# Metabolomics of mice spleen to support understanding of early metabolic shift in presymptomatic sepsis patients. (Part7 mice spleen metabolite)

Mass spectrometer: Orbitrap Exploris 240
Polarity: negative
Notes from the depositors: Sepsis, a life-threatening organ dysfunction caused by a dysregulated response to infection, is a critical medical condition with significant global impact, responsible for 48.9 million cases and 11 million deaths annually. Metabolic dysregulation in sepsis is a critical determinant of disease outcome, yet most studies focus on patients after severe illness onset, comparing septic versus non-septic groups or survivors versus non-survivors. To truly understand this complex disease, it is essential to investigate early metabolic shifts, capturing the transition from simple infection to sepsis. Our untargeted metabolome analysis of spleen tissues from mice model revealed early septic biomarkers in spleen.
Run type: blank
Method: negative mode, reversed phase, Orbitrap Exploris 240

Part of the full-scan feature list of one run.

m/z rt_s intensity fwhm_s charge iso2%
535.807 769 3.1e4 17 - -
290.890 769 2.8e4 14 - -
444.879 769 2.7e4 5 - -
320.834 769 2.6e4 5 - -
318.798 769 3.7e4 27 - -
146.884 769 3.4e4 16 - -
557.813 769 3.3e4 5 - -
550.800 769 3.1e4 7 - -
276.896 769 2.8e4 16 - -
630.765 769 2.6e4 5 - -
526.775 769 2.3e4 5 - -
251.938 770 4.5e4 115 - -
417.849 770 3.7e4 23 - -
202.929 770 3.4e4 8 - -
679.706 770 3.1e4 7 - -
130.939 770 2.5e4 11 - -
199.851 771 5.6e4 6 - -
244.884 771 3.6e4 8 - -
157.863 771 3.4e4 38 - -
102.934 771 8.1e4 5 - -
462.878 771 7.6e4 25 - -
333.865 771 3.3e4 10 - -
261.881 771 3.2e4 4 - -
75.009 771 3.0e4 6 - -
216.870 772 4.6e4 53 - -
266.896 772 4.1e4 81 - -
407.879 772 3.7e4 13 - -
156.895 772 3.2e4 8 - -
472.812 772 2.7e4 6 - -
722.794 772 2.5e4 5 - -
147.939 773 4.2e4 22 - -
319.890 773 2.9e4 7 - -
553.876 773 2.5e4 4 - -
256.921 773 2.5e4 5 - -
189.940 773 3.9e4 11 - -
184.890 773 3.8e4 45 - -
477.778 773 2.8e4 4 - -
413.195 773 2.5e4 6 - -
246.908 773 2.5e4 3 - -
209.919 774 5.1e4 9 - -
